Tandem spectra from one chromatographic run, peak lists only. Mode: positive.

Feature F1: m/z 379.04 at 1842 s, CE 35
309.99, 31; 310.96, 100

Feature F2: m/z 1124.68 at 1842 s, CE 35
994.66, 5; 995.61, 7; 1037.67, 2; 1038.64, 3; 1065.59, 67; 1066.63, 100; 1095.61, 3; 1096.70, 3; 1105.66, 16; 1106.64, 26

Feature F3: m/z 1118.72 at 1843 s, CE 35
501.19, 13; 776.29, 60; 856.33, 65; 858.12, 51; 938.35, 18; 1087.10, 100

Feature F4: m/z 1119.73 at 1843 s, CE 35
337.42, 92; 699.20, 93; 794.27, 11; 795.54, 70; 839.04, 26; 841.14, 25; 1005.05, 100; 1102.43, 35

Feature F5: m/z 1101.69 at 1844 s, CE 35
339.24, 7; 391.19, 4; 485.29, 16; 486.28, 8; 536.26, 4; 607.41, 6; 647.27, 26; 665.20, 100; 891.36, 8; 892.48, 6; 970.44, 8; 988.44, 4; 1043.46, 18; 1083.56, 24

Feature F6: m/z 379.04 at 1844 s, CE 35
310.14, 43; 311.09, 100

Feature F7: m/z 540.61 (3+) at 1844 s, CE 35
176.76, 45; 195.26, 17; 210.26, 18; 314.23, 32; 379.23, 14; 397.03, 43; 467.99, 32; 481.57, 16; 498.72, 16; 522.38, 64; 523.07, 100; 525.21, 66; 739.63, 36; 897.69, 28

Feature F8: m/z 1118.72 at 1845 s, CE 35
863.41, 12; 876.30, 48; 971.78, 10; 1091.64, 100; 1118.62, 26

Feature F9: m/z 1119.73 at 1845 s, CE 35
603.51, 67; 753.40, 75; 862.97, 37; 893.73, 100; 909.63, 21; 920.61, 24; 1061.43, 100; 1091.61, 98

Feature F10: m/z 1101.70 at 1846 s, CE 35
339.11, 7; 485.33, 22; 486.28, 8; 504.24, 5; 598.34, 5; 607.27, 12; 647.28, 30; 665.23, 100; 891.40, 6; 892.33, 4; 970.57, 7; 988.39, 5; 1043.41, 22; 1083.63, 38

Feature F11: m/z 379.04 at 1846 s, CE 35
310.05, 38; 311.04, 100

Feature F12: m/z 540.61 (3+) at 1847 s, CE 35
349.28, 65; 369.13, 52; 379.29, 71; 391.30, 26; 397.54, 21; 407.70, 60; 408.41, 35; 442.52, 20; 460.66, 55; 472.26, 43; 482.54, 53; 483.95, 100; 511.92, 79; 577.16, 51

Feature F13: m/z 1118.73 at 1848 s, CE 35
397.33, 100; 904.21, 57; 1052.96, 39

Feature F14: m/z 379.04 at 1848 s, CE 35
309.96, 33; 310.96, 100

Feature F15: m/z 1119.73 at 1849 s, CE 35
459.95, 51; 776.94, 36; 788.09, 92; 793.83, 57; 875.28, 100; 939.14, 46; 1045.00, 100; 1061.83, 29; 1092.00, 70

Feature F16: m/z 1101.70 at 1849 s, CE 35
339.22, 4; 391.27, 4; 485.24, 22; 486.21, 6; 504.27, 6; 607.38, 10; 647.31, 25; 665.25, 100; 891.43, 7; 892.41, 6; 970.28, 5; 1043.40, 19; 1073.59, 4; 1083.66, 34

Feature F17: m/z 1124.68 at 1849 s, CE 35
994.57, 6; 995.62, 7; 1037.77, 3; 1038.70, 4; 1065.61, 75; 1066.61, 100; 1095.66, 3; 1096.59, 3; 1105.63, 18; 1106.61, 25

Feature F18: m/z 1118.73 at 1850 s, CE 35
848.31, 97; 859.86, 51; 908.11, 47; 925.44, 52; 956.30, 39; 1019.86, 32; 1072.63, 98; 1090.57, 100; 1091.70, 21; 1099.92, 88

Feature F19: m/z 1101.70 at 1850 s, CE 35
339.25, 4; 485.27, 19; 486.19, 9; 504.31, 3; 514.25, 5; 607.25, 12; 647.25, 27; 665.32, 100; 891.38, 8; 892.37, 8; 970.42, 6; 988.60, 4; 1043.44, 19; 1083.61, 31

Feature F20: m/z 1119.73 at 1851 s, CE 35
445.59, 65; 736.54, 60; 833.59, 99; 1044.81, 100

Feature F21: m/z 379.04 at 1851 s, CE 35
309.93, 33; 311.00, 100

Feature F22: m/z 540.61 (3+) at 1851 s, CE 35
453.77, 4; 491.26, 28; 497.89, 5; 506.02, 4; 509.45, 13; 523.05, 4; 525.75, 12; 533.84, 5; 679.98, 6; 713.97, 5; 736.59, 100; 737.55, 7; 808.25, 3; 812.13, 4

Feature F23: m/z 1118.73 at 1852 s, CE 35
379.84, 24; 413.49, 23; 661.52, 46; 680.38, 8; 794.06, 87; 874.50, 34; 956.49, 52; 1100.50, 100

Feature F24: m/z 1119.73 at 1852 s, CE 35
478.48, 30; 645.66, 72; 771.61, 21; 827.01, 43; 831.45, 80; 956.79, 45; 957.47, 53; 1006.39, 100

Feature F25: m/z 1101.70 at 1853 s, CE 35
339.29, 4; 485.32, 19; 486.25, 7; 504.26, 4; 514.38, 4; 607.35, 13; 632.31, 4; 647.34, 34; 665.25, 100; 891.36, 6; 892.36, 8; 970.39, 7; 1043.53, 18; 1083.65, 31

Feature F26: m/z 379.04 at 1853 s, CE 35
310.00, 34; 311.00, 100

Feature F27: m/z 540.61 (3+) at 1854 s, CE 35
483.90, 3; 491.52, 20; 498.30, 2; 509.95, 3; 680.27, 2; 736.75, 100; 737.57, 3; 738.30, 2; 1164.92, 2

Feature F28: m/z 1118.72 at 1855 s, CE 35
662.98, 91; 770.18, 80; 956.29, 85; 1081.37, 100; 1086.59, 12; 1092.10, 72

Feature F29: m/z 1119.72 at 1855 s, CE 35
541.96, 12; 573.34, 75; 829.31, 100; 871.21, 7; 925.04, 29; 956.99, 15; 962.80, 41; 994.04, 38; 1005.62, 18; 1069.41, 24; 1101.75, 39

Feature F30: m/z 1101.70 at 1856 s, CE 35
339.19, 4; 485.26, 16; 486.18, 11; 504.34, 5; 607.31, 8; 647.24, 29; 665.25, 100; 745.22, 4; 891.66, 9; 892.47, 5; 970.38, 5; 988.44, 6; 1043.36, 24; 1083.57, 25

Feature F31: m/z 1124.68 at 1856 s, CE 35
863.49, 3; 898.64, 2; 994.58, 7; 995.54, 6; 1037.54, 3; 1038.67, 5; 1065.66, 92; 1066.60, 100; 1067.48, 2; 1095.65, 4; 1096.64, 4; 1105.69, 21; 1106.63, 28

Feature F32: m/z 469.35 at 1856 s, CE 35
230.93, 20; 259.46, 15; 289.22, 18; 293.10, 18; 299.21, 17; 308.06, 16; 335.21, 23; 352.03, 14; 406.01, 18; 409.00, 66; 412.07, 15; 420.53, 15; 422.85, 23; 451.23, 100

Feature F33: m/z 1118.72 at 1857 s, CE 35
504.13, 15; 711.13, 42; 795.54, 31; 906.43, 34; 955.63, 52; 956.38, 48; 989.63, 20; 1072.44, 100; 1100.55, 49

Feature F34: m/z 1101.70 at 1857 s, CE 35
339.11, 7; 391.25, 4; 485.31, 18; 486.23, 7; 504.26, 6; 607.24, 10; 632.34, 4; 647.28, 32; 665.23, 100; 891.48, 7; 892.37, 8; 970.59, 7; 1043.40, 17; 1083.50, 31

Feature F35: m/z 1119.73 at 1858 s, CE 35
365.41, 21; 779.62, 100; 795.18, 22; 821.06, 49; 838.45, 41; 1050.95, 23; 1087.02, 33

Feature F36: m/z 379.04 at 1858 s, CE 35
310.03, 40; 311.04, 100

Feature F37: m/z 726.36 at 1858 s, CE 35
318.99, 13; 371.80, 17; 417.16, 13; 503.43, 15; 596.46, 39; 609.26, 70; 613.50, 50; 614.47, 24; 627.53, 100; 628.28, 13; 682.44, 13; 707.43, 19; 708.40, 27; 709.40, 23

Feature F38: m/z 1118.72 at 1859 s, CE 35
610.61, 86; 668.12, 71; 1049.62, 44; 1056.38, 100; 1100.74, 48

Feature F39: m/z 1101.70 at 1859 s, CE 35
339.16, 6; 485.30, 20; 486.26, 10; 504.23, 4; 607.30, 10; 632.39, 4; 647.34, 29; 665.22, 100; 891.43, 7; 892.42, 8; 970.43, 5; 988.48, 4; 1043.36, 20; 1083.55, 31

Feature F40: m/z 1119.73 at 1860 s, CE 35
696.19, 66; 957.50, 100; 994.80, 60; 1007.16, 37; 1094.65, 95

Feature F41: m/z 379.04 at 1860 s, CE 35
310.01, 31; 310.97, 100

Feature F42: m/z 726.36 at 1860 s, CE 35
272.06, 15; 285.40, 25; 323.26, 21; 332.99, 22; 416.93, 18; 540.33, 31; 596.53, 65; 609.17, 74; 613.31, 57; 627.48, 100; 628.65, 27; 677.38, 24; 707.41, 32; 708.50, 27

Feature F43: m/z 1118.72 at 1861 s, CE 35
768.20, 45; 893.66, 59; 956.35, 100; 1025.36, 94; 1100.13, 78; 1103.86, 16

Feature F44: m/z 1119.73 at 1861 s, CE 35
618.31, 22; 783.98, 44; 828.71, 100; 869.74, 56; 962.28, 16; 1008.83, 42

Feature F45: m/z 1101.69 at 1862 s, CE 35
339.19, 6; 485.24, 20; 486.15, 6; 504.35, 4; 607.29, 9; 647.32, 33; 665.20, 100; 745.29, 4; 891.31, 5; 892.36, 6; 970.37, 6; 988.48, 5; 1043.52, 19; 1083.61, 29

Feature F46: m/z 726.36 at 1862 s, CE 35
333.26, 42; 372.49, 18; 551.12, 11; 596.69, 12; 597.30, 13; 608.50, 18; 609.35, 77; 613.45, 54; 614.39, 13; 627.32, 27; 628.41, 100; 698.96, 14; 707.94, 44; 709.02, 51

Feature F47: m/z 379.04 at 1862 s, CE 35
310.06, 39; 310.94, 100

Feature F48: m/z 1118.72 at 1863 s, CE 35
501.51, 100; 559.14, 10; 667.50, 6; 681.78, 11; 756.63, 29; 962.89, 50; 1021.09, 19; 1049.01, 37; 1086.69, 75

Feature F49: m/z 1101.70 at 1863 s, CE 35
339.19, 4; 485.32, 17; 486.30, 7; 504.24, 4; 514.20, 4; 607.30, 11; 647.27, 21; 665.21, 100; 891.37, 7; 892.43, 5; 970.41, 5; 988.37, 5; 1043.39, 18; 1083.54, 28

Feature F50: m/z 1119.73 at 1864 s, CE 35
650.14, 45; 738.37, 9; 777.25, 14; 795.34, 10; 939.63, 11; 957.17, 6; 988.53, 12; 1028.14, 27; 1065.95, 100; 1087.85, 22

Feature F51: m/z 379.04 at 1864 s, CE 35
309.99, 34; 310.95, 100

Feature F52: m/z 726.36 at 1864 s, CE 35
315.69, 13; 391.06, 13; 473.43, 13; 503.24, 21; 596.45, 25; 608.71, 27; 609.45, 33; 613.22, 100; 627.54, 88; 628.61, 30; 665.06, 28; 689.43, 13; 703.39, 16; 708.21, 39

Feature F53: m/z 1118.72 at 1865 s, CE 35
666.18, 35; 668.63, 22; 760.11, 34; 825.88, 16; 920.68, 30; 1072.50, 23; 1075.79, 100; 1078.35, 55; 1099.25, 46; 1100.01, 59

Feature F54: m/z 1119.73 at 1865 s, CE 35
385.48, 29; 602.68, 48; 617.60, 14; 645.81, 11; 760.72, 100; 782.78, 44; 795.45, 36; 922.36, 29; 978.60, 35; 1028.88, 65; 1061.42, 29; 1073.31, 20; 1101.40, 86

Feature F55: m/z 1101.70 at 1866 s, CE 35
339.32, 5; 391.29, 3; 485.26, 14; 486.31, 10; 504.40, 3; 607.39, 12; 647.24, 29; 665.23, 100; 891.23, 6; 892.20, 8; 970.48, 4; 988.46, 3; 1043.40, 17; 1083.49, 27

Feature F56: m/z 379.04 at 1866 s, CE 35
309.97, 34; 310.96, 100

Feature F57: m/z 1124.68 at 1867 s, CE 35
864.45, 3; 994.58, 5; 995.64, 6; 1038.78, 3; 1065.61, 64; 1066.60, 100; 1095.64, 3; 1096.55, 4; 1105.80, 17; 1106.70, 23

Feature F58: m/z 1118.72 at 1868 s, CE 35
557.06, 86; 763.01, 100; 876.61, 91; 890.43, 84; 952.71, 48; 962.42, 100; 1022.35, 62; 1100.29, 90

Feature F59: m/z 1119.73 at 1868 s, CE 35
421.46, 8; 670.85, 26; 807.30, 9; 812.34, 22; 875.83, 12; 879.02, 15; 910.88, 9; 995.20, 30; 1061.52, 18; 1083.14, 41; 1091.77, 38; 1101.28, 100

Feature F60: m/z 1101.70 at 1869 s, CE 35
339.29, 5; 485.26, 19; 486.21, 10; 504.47, 5; 607.34, 9; 647.30, 33; 665.25, 100; 891.40, 7; 892.35, 9; 970.40, 5; 988.51, 5; 1043.41, 21; 1073.39, 5; 1083.58, 34

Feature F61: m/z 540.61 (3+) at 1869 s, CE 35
163.23, 40; 295.02, 34; 327.18, 100; 366.06, 41; 368.55, 31; 444.44, 31; 458.10, 73; 479.70, 97; 522.39, 96; 559.29, 34; 601.90, 31; 685.50, 78; 728.44, 83; 833.04, 65

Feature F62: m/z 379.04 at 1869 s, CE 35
310.14, 38; 311.02, 100

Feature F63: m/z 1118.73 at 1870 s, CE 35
682.09, 41; 988.13, 87; 992.90, 100; 1082.43, 55; 1091.64, 84; 1100.42, 57

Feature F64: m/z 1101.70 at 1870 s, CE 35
339.22, 5; 485.22, 18; 486.22, 7; 607.20, 11; 632.40, 4; 647.31, 29; 665.27, 100; 891.42, 6; 892.32, 8; 970.57, 5; 988.36, 4; 1043.46, 18; 1083.07, 3; 1083.71, 24

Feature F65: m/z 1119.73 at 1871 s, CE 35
486.33, 31; 599.25, 50; 676.16, 8; 795.34, 17; 796.26, 23; 811.06, 37; 910.49, 12; 932.17, 10; 1039.54, 37; 1086.89, 100

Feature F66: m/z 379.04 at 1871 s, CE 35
310.00, 32; 310.98, 100

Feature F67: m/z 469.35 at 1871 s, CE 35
276.04, 22; 293.09, 100; 301.20, 23; 329.31, 24; 338.91, 50; 377.47, 30; 388.11, 55; 412.00, 24; 413.90, 59; 427.24, 56; 432.98, 41; 436.92, 42; 439.34, 62; 451.16, 73

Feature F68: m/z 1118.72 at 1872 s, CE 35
761.14, 74; 1007.82, 69; 1061.45, 100; 1079.97, 55

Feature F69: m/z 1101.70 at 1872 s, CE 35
339.30, 6; 485.25, 20; 486.13, 9; 598.23, 3; 607.33, 10; 647.27, 33; 665.24, 100; 745.33, 4; 891.54, 9; 892.45, 4; 970.44, 8; 988.48, 6; 1043.49, 19; 1083.64, 33

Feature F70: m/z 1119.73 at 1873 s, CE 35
725.34, 15; 795.04, 18; 828.42, 17; 877.71, 12; 893.24, 7; 906.64, 100; 962.49, 27; 1080.47, 68; 1083.34, 56; 1092.79, 76

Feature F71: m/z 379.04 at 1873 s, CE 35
310.08, 47; 310.95, 100

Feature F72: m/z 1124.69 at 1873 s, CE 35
863.45, 2; 864.63, 2; 898.57, 2; 994.59, 7; 995.65, 6; 1037.66, 4; 1038.67, 3; 1065.60, 95; 1066.63, 100; 1095.60, 3; 1096.62, 4; 1105.68, 21; 1106.64, 25

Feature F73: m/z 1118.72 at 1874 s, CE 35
347.42, 16; 511.34, 26; 709.55, 37; 755.08, 51; 763.14, 100; 792.54, 42; 962.83, 30; 972.54, 83; 1074.14, 67

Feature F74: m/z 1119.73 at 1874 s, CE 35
441.13, 36; 529.21, 95; 666.24, 100; 877.50, 31; 886.18, 45; 957.25, 49; 1008.62, 56

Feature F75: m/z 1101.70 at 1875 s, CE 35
339.26, 6; 485.31, 19; 486.27, 6; 504.31, 4; 607.32, 12; 647.32, 28; 665.21, 100; 745.18, 4; 891.53, 6; 892.46, 5; 970.43, 5; 988.38, 4; 1043.42, 17; 1083.62, 32

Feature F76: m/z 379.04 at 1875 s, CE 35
310.00, 32; 310.95, 100

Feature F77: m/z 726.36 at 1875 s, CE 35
315.05, 27; 371.26, 14; 528.33, 26; 556.30, 16; 567.33, 26; 577.93, 15; 596.38, 100; 608.52, 17; 609.28, 23; 613.70, 27; 626.42, 18; 627.54, 80; 685.34, 14; 708.29, 37

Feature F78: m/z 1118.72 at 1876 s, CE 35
489.30, 18; 501.26, 94; 502.23, 42; 603.22, 16; 755.89, 47; 876.31, 52; 1036.47, 34; 1086.97, 62; 1100.11, 100; 1100.82, 94

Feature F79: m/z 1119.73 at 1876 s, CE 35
795.28, 100; 829.48, 50; 894.45, 35; 1091.66, 93

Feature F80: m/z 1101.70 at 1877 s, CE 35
339.12, 5; 485.23, 21; 486.15, 11; 607.28, 11; 647.35, 31; 665.28, 100; 891.40, 7; 892.39, 7; 970.35, 6; 988.44, 5; 1042.84, 5; 1043.52, 16; 1073.36, 4; 1083.66, 29

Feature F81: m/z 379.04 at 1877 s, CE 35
310.03, 41; 311.05, 100

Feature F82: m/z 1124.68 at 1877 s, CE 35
863.49, 2; 864.55, 2; 898.61, 2; 994.57, 7; 995.57, 5; 1037.65, 3; 1038.58, 4; 1065.67, 99; 1066.63, 100; 1095.65, 4; 1096.74, 4; 1105.65, 21; 1106.62, 27

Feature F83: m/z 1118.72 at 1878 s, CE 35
747.33, 15; 793.55, 84; 820.36, 20; 853.98, 75; 913.98, 14; 956.72, 32; 1008.69, 18; 1060.81, 100; 1100.99, 96

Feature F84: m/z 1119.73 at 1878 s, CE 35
794.09, 10; 810.23, 100; 939.33, 12; 1037.32, 28; 1062.77, 18; 1074.05, 34; 1091.56, 26; 1101.50, 30

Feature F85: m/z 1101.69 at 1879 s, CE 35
339.27, 4; 485.29, 17; 486.28, 7; 607.35, 10; 647.35, 32; 665.23, 100; 745.28, 4; 834.45, 4; 891.47, 8; 970.57, 9; 988.43, 5; 1042.99, 7; 1043.61, 14; 1083.55, 32

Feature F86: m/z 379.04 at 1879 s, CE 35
310.00, 33; 310.98, 100

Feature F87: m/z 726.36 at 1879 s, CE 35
333.26, 20; 334.12, 14; 349.32, 13; 371.17, 12; 565.76, 16; 596.49, 31; 605.15, 15; 609.37, 49; 613.47, 23; 627.48, 51; 628.41, 13; 707.53, 44; 708.32, 100; 709.37, 20

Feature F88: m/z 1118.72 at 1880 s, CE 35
665.03, 100; 774.81, 49; 847.44, 19; 892.55, 49

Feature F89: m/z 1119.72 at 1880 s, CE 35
515.67, 100; 588.71, 78; 776.99, 41; 990.68, 68; 1050.36, 29; 1089.68, 74; 1092.07, 83

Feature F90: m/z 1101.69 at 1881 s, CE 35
339.24, 4; 391.35, 4; 485.25, 20; 486.33, 7; 607.32, 9; 647.32, 31; 665.22, 100; 745.31, 4; 891.55, 6; 892.42, 6; 970.40, 5; 988.48, 4; 1043.50, 14; 1083.63, 26

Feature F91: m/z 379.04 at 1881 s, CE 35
310.07, 41; 310.96, 100
